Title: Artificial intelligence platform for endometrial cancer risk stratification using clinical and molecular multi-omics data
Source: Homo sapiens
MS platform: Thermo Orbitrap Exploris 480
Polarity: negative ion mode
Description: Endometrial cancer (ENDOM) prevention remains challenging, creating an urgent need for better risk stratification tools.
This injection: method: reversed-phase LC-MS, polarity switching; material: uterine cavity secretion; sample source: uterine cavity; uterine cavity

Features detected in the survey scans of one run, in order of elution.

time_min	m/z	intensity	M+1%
9.63	259.010	5.4e5	-
9.63	393.241	5.2e5	-
9.63	249.078	4.9e5	-
9.63	176.888	4.6e5	-
9.63	218.934	3.9e5	-
9.64	96.960	3.6e6	-
9.64	823.548	1.4e6	71
9.64	803.556	7.0e5	58
9.64	100.929	6.7e5	-
9.64	793.528	6.1e5	-
9.64	725.531	4.3e5	-
9.65	774.544	3.3e6	47
9.65	369.301	1.7e6	23
9.65	383.353	1.5e6	-
9.65	782.496	1.4e6	46
9.65	518.361	1.3e6	-
9.65	522.322	1.3e6	46
9.65	480.309	1.0e6	-
9.65	736.528	8.9e5	-
9.65	894.621	5.4e5	-
9.65	459.293	4.9e5	-
9.65	620.342	3.9e5	-
9.66	492.346	1.4e6	-
9.66	460.330	5.6e5	-
9.66	404.247	4.6e5	-
9.66	158.984	4.4e5	-
9.67	365.236	3.5e6	18
9.67	543.320	6.0e5	-
9.67	515.410	5.7e5	-
9.67	516.309	4.9e5	-
9.67	382.332	4.5e5	-
9.68	356.263	2.6e6	24
9.68	873.587	1.8e6	-
9.68	433.273	1.4e6	25
9.68	792.519	9.2e5	-
9.68	569.335	8.9e5	-
9.68	625.335	6.0e5	-
9.68	542.325	5.9e5	-
9.68	544.377	4.6e5	-
9.68	100.939	3.9e5	-
9.69	495.405	2.9e6	31
9.69	385.311	2.5e6	30
9.69	397.332	1.7e6	27
9.69	401.246	1.5e6	32
9.69	335.226	4.5e5	-
9.70	397.368	1.9e6	26
9.70	467.214	1.7e6	-
9.72	224.062	4.1e6	22
9.72	102.932	3.7e6	-
9.72	794.570	3.0e6	56
9.72	503.410	2.3e6	32
9.72	517.390	1.5e6	-
9.72	416.284	9.1e5	-
9.72	550.315	6.8e5	-
9.72	519.320	4.1e5	-
9.72	386.273	3.9e5	-
9.73	409.274	4.2e6	22
9.73	238.077	2.3e6	-
9.73	844.561	1.7e6	-
9.73	766.501	7.9e5	43
9.73	968.568	6.2e5	53
9.73	800.523	5.6e5	-
9.73	658.489	5.4e5	-
9.73	854.590	5.2e5	-
9.73	96.843	4.3e5	-
9.73	538.315	4.1e5	-
9.73	847.568	4.1e5	-
9.73	497.315	3.9e5	-
9.73	239.587	3.7e5	-
9.74	427.300	3.6e6	29
9.74	511.304	2.5e6	27
9.74	435.288	2.3e6	25
9.74	377.246	2.1e6	18
9.74	449.257	2.0e6	24
9.74	451.379	1.2e6	-
9.74	453.289	9.2e5	-
9.74	490.296	8.1e5	-
9.74	311.295	7.5e5	-
9.74	100.938	7.4e5	-
9.74	393.312	6.6e5	-
9.74	863.564	6.4e5	-
9.74	336.237	4.6e5	-
9.74	115.926	4.1e5	-
9.75	409.311	2.9e6	30
9.75	403.262	1.1e6	24
9.75	230.563	3.9e5	-
9.76	407.246	2.5e6	-
9.76	774.506	2.0e6	-
9.76	871.534	1.3e6	70
9.76	383.317	9.4e5	-
9.77	577.483	1.4e6	-
9.77	780.518	8.5e5	-
9.77	158.967	5.4e5	-
9.77	423.384	3.8e5	-
9.77	478.398	3.7e5	-
9.78	861.541	9.2e5	49
9.78	341.269	5.1e5	-
9.79	102.932	3.8e6	-
9.79	1092.856	2.8e6	59
9.79	223.028	1.7e6	-
9.79	323.258	1.2e6	-
9.79	775.509	9.7e5	-
9.79	776.559	8.8e5	-
9.79	207.878	8.6e5	-
9.79	721.481	8.4e5	-
9.79	265.254	8.2e5	-
9.79	239.060	6.1e5	-
9.79	177.860	5.3e5	-
9.79	379.252	3.9e5	-
9.80	398.273	4.3e6	32
9.80	167.002	3.9e6	-
9.80	70.817	3.3e6	-
9.80	589.518	1.6e6	37
9.80	191.020	1.5e6	-
9.80	368.242	1.2e6	-
9.80	771.518	1.2e6	58
9.80	315.280	8.4e5	-
9.80	311.259	8.4e5	-
9.80	178.888	8.2e5	-
9.80	70.816	7.9e5	-
9.80	135.895	7.6e5	-
9.80	523.436	7.0e5	-
9.80	571.354	6.9e5	-
9.80	461.378	6.7e5	-
9.80	97.931	6.5e5	-
9.80	124.984	6.1e5	-
9.80	71.068	6.1e5	-
9.80	578.487	5.8e5	-
9.80	209.850	5.7e5	-
9.80	327.191	5.3e5	-
9.80	88.988	5.0e5	-
9.80	389.270	4.5e5	-
9.80	178.859	4.2e5	-
9.80	203.878	4.1e5	-
9.81	591.463	2.7e6	56
9.81	383.189	2.6e6	34
9.81	236.096	2.1e6	-
9.81	745.502	1.5e6	56
9.81	477.395	1.1e6	-
9.81	180.034	9.3e5	-
9.81	130.929	8.1e5	-
9.81	196.854	7.9e5	-
9.81	193.855	7.5e5	-
9.81	461.144	7.1e5	-
9.81	190.856	6.9e5	-
9.81	192.854	6.3e5	-
9.81	194.854	5.9e5	-
9.81	201.880	5.9e5	-
9.81	788.524	5.9e5	-
9.81	237.867	4.3e5	-
9.81	174.861	4.2e5	-
9.81	806.533	4.0e5	-
9.81	699.477	3.9e5	-
9.81	248.973	3.9e5	-
9.83	742.539	2.9e6	43
9.83	136.892	2.1e6	-
9.83	200.859	1.8e6	-
9.83	549.452	1.5e6	38
9.83	869.554	1.2e6	68
9.83	162.914	1.1e6	-
9.83	365.267	8.9e5	-
9.83	423.293	7.0e5	-
9.83	195.855	5.7e5	-
9.83	180.859	5.6e5	-
9.83	177.908	5.6e5	-
9.83	613.559	5.5e5	-
9.83	83.931	5.2e5	-
9.83	198.857	5.0e5	-
9.83	123.012	4.9e5	-
9.83	201.859	4.9e5	-
9.83	204.879	4.7e5	-
9.83	132.900	4.5e5	-
9.83	207.012	3.7e5	-
9.84	750.544	3.8e6	60
9.84	327.291	1.2e6	-
9.84	555.441	1.1e6	46
9.84	100.929	8.5e5	-
9.84	843.543	7.5e5	-
9.84	495.405	7.3e5	-
9.84	735.497	5.9e5	-
9.84	636.374	5.9e5	-
9.84	833.520	4.8e5	-
9.84	230.564	4.4e5	-
9.84	225.070	4.3e5	-
9.84	803.507	4.1e5	-
9.84	912.564	3.9e5	-
9.85	419.256	4.2e6	20
9.85	716.523	3.8e6	43
9.85	885.550	2.2e6	54
9.85	381.373	1.8e6	23
9.85	412.289	1.7e6	31
9.85	355.286	1.2e6	-
9.85	831.587	9.8e5	39
9.85	212.849	5.7e5	-
9.85	259.010	5.0e5	-
9.86	411.384	2.9e6	26
9.86	427.300	2.6e6	28
9.86	529.426	1.4e6	42
9.86	490.295	1.1e6	-
9.86	379.322	1.1e6	-
